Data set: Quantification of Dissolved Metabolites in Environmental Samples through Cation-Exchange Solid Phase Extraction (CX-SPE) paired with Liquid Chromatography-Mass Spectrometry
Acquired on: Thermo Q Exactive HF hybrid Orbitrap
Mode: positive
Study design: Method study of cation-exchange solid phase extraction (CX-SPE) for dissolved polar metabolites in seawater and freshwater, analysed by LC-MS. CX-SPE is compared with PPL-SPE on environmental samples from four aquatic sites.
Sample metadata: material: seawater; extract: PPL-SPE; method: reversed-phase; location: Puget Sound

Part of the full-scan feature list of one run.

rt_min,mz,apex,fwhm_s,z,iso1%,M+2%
0.65,230.913,3.6e5,1,-,-,-
0.65,167.967,4.4e5,1,-,-,-
0.65,214.943,4.2e5,1,-,-,-
0.65,268.872,3.9e5,1,-,-,-
0.65,242.858,3.5e5,1,-,-,-
0.65,186.897,3.4e5,2,-,-,-
0.65,183.945,2.9e5,2,-,-,-
0.66,233.872,4.7e5,2,-,-,-
0.66,282.915,4.7e5,2,-,-,-
0.66,194.878,4.6e5,2,-,-,-
0.66,424.680,4.2e5,1,-,-,-
0.66,334.726,4.0e5,1,-,-,-
0.66,284.884,4.0e5,1,-,-,-
0.66,362.770,4.0e5,1,-,-,-
0.66,426.677,4.0e5,2,-,-,-
0.66,298.776,4.0e5,1,-,-,-
0.66,304.811,3.9e5,2,-,-,-
0.66,250.840,3.9e5,1,-,-,-
0.66,333.811,3.8e5,1,-,-,-
0.66,400.829,3.7e5,1,-,-,-
0.66,518.716,3.6e5,1,-,-,-
0.66,291.830,3.4e5,1,-,-,-
0.66,332.729,3.1e5,2,-,-,-
0.66,336.860,3.0e5,1,-,-,-
0.66,289.833,2.7e5,2,-,-,-
0.66,390.688,2.2e5,2,-,-,-
0.66,542.593,4.5e5,2,-,-,-
0.66,476.690,4.4e5,2,-,-,-
0.66,640.537,4.3e5,2,-,-,-
0.66,396.755,4.3e5,2,-,-,-
0.66,482.638,4.3e5,1,-,-,-
0.66,384.764,4.2e5,2,-,-,-
0.66,698.496,4.2e5,2,-,-,-
0.66,484.634,4.1e5,2,-,-,-
0.66,478.687,4.1e5,2,-,-,-
0.66,380.770,3.9e5,2,-,-,-
0.66,604.669,3.8e5,1,-,-,-
0.66,544.590,3.8e5,2,-,-,-
0.66,264.853,3.6e5,2,-,-,-
0.66,393.716,3.5e5,1,-,-,-
